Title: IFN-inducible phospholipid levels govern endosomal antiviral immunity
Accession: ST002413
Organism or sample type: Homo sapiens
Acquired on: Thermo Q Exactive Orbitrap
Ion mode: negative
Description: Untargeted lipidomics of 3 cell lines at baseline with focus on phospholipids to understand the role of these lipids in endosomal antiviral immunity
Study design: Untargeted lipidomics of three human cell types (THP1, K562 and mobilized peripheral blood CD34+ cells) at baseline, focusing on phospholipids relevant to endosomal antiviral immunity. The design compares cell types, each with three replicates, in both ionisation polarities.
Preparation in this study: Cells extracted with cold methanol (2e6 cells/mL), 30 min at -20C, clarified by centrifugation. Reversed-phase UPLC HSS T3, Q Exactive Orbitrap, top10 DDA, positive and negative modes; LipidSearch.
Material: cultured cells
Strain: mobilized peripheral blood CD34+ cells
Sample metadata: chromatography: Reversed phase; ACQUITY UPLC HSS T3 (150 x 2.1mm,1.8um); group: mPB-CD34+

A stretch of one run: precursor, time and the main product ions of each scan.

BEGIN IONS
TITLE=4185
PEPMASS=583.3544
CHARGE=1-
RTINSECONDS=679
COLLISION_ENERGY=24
391.2355 100
92.0729 40
392.2368 28
92.0781 27
313.1471 21
524.3323 20
459.5073 20
195.1415 19
138.0484 18
END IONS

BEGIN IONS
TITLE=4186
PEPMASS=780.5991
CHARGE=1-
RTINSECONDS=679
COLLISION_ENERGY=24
61.9870 100
333.2801 30
255.2338 20
229.7524 11
210.7780 11
256.2359 11
642.9714 10
92.0759 10
335.2984 10
301.1707 9
END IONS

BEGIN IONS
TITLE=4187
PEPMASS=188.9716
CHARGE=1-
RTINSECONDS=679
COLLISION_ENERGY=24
160.9764 100
121.0283 53
143.8675 53
61.9870 43
144.8657 20
187.0969 20
188.9720 18
59.0126 16
87.0013 12
118.9653 12
END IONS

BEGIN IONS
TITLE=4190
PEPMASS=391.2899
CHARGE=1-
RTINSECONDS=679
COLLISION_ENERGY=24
59.0125 100
END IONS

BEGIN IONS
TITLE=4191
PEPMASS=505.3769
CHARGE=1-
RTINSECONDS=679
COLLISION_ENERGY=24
59.0125 100
459.3300 19
460.3340 8
445.3550 6
92.0742 5
END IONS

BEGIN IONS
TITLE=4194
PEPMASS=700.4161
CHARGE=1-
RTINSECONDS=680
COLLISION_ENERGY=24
61.9870 100
281.2497 25
END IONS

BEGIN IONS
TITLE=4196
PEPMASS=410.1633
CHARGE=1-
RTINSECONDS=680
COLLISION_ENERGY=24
325.1861 100
326.1888 42
83.0489 32
61.9871 25
401.9136 12
260.8744 12
356.7550 12
97.9240 11
100.0073 11
177.8837 10
END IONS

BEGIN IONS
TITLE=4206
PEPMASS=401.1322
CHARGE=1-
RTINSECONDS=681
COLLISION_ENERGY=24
269.0358 100
92.0747 54
339.2017 25
380.0535 23
300.0739 20
103.9094 17
90.9094 16
END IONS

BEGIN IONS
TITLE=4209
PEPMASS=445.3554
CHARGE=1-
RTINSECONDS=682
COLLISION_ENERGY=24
445.3535 100
325.1871 39
79.9557 28
106.0005 25
END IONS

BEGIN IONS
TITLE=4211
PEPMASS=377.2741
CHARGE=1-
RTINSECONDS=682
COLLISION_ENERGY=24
92.0759 100
92.1160 44
194.8260 35
161.9157 33
END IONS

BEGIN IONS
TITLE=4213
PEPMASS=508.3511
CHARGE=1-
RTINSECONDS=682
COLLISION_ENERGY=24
61.9871 100
59.0126 69
460.3324 10
446.3526 9
403.7275 7
92.0727 7
146.9652 7
156.1290 6
248.2593 6
75.8880 5
END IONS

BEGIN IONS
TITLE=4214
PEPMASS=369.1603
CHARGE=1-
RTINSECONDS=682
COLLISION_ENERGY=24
61.9869 100
311.1694 88
92.0755 69
288.3396 38
252.3126 38
317.3612 36
134.0047 31
END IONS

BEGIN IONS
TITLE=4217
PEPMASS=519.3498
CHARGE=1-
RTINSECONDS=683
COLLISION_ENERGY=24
459.3285 100
92.0758 66
460.3342 27
166.0907 26
148.8512 21
108.8957 20
79.9261 17
END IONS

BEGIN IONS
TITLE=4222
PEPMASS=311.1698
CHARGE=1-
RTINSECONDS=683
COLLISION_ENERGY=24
311.1697 100
183.0127 1
END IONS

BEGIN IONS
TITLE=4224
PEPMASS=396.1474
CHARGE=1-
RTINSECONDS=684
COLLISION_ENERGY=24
311.1696 100
61.9870 64
312.1735 27
339.2015 16
83.0491 9
326.1876 9
357.7122 8
272.0627 7
220.9624 6
51.0530 6
END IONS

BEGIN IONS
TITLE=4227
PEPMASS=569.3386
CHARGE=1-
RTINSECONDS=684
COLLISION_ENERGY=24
391.2355 100
523.3315 32
392.2368 21
524.3337 16
68.0623 11
179.9613 11
51.9348 9
51.9276 9
END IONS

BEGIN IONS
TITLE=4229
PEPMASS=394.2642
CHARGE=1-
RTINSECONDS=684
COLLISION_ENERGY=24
59.0125 100
325.1858 58
61.9869 45
311.1696 36
92.0746 29
312.1736 20
326.1876 16
280.0831 9
139.8714 9
END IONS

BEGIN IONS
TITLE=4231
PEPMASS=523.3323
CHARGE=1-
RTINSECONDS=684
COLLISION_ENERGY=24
61.9871 100
391.2351 95
392.2373 32
464.9546 20
289.0573 18
262.0807 16
272.2548 15
END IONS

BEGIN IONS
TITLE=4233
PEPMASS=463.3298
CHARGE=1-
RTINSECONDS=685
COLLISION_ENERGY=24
59.0125 100
61.9871 26
461.3347 13
92.0753 11
403.0728 6
104.0043 6
125.9396 6
224.2350 5
73.9088 5
END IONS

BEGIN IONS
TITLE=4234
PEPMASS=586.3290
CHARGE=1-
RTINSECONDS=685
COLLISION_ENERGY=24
61.9871 100
92.0724 6
255.2330 5
92.0771 4
232.0000 4
END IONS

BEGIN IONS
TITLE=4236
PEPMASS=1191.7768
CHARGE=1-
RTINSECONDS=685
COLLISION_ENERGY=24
915.5985 100
969.6001 71
92.0734 68
916.6005 49
221.1552 47
751.4413 40
533.2806 39
607.4014 37
277.1814 33
697.4374 30
END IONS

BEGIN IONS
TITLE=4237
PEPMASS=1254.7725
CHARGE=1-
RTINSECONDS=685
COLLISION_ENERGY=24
773.0401 100
284.9633 93
767.3147 90
534.8745 87
301.0169 80
END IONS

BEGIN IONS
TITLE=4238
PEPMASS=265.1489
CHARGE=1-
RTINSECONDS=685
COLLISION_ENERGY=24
265.1489 100
61.9870 14
96.9587 9
57.9816 8
END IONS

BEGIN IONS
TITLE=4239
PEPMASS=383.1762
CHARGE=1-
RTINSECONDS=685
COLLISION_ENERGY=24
59.0125 100
297.1535 43
92.0736 36
61.9871 21
323.1537 21
325.1847 19
83.0488 16
270.1266 13
350.2459 13
END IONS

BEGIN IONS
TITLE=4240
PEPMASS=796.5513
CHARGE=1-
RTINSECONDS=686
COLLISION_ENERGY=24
281.2484 100
61.9869 38
441.1221 19
426.3391 18
705.5168 18
709.5364 17
457.1239 16
END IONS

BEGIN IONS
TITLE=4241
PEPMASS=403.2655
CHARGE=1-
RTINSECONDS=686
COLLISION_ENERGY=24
403.2653 100
92.0765 46
61.9869 31
269.0350 29
138.0204 17
END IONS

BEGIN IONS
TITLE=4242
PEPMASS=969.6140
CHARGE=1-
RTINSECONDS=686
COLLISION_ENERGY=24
366.6803 100
728.9803 97
113.9600 80
90.9890 73
END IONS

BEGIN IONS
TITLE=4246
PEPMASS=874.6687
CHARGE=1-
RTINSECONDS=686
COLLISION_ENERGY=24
61.9870 100
798.6595 29
799.6639 24
797.6532 13
168.0424 11
281.2485 9
573.3862 5
158.1824 5
286.7948 5
189.0709 5
END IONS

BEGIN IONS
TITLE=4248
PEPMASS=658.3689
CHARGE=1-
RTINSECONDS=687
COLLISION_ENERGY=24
61.9870 100
92.0723 13
92.0772 9
321.8671 8
246.7706 7
207.9358 7
305.3024 6
293.3591 6
81.1081 6
50.8991 5
END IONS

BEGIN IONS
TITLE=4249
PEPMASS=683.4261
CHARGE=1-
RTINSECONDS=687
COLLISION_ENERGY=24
505.3220 100
506.3233 44
637.4169 25
115.9196 21
83.0239 20
586.1206 19
85.9953 19
88.9376 19
638.4161 19
131.1142 18
END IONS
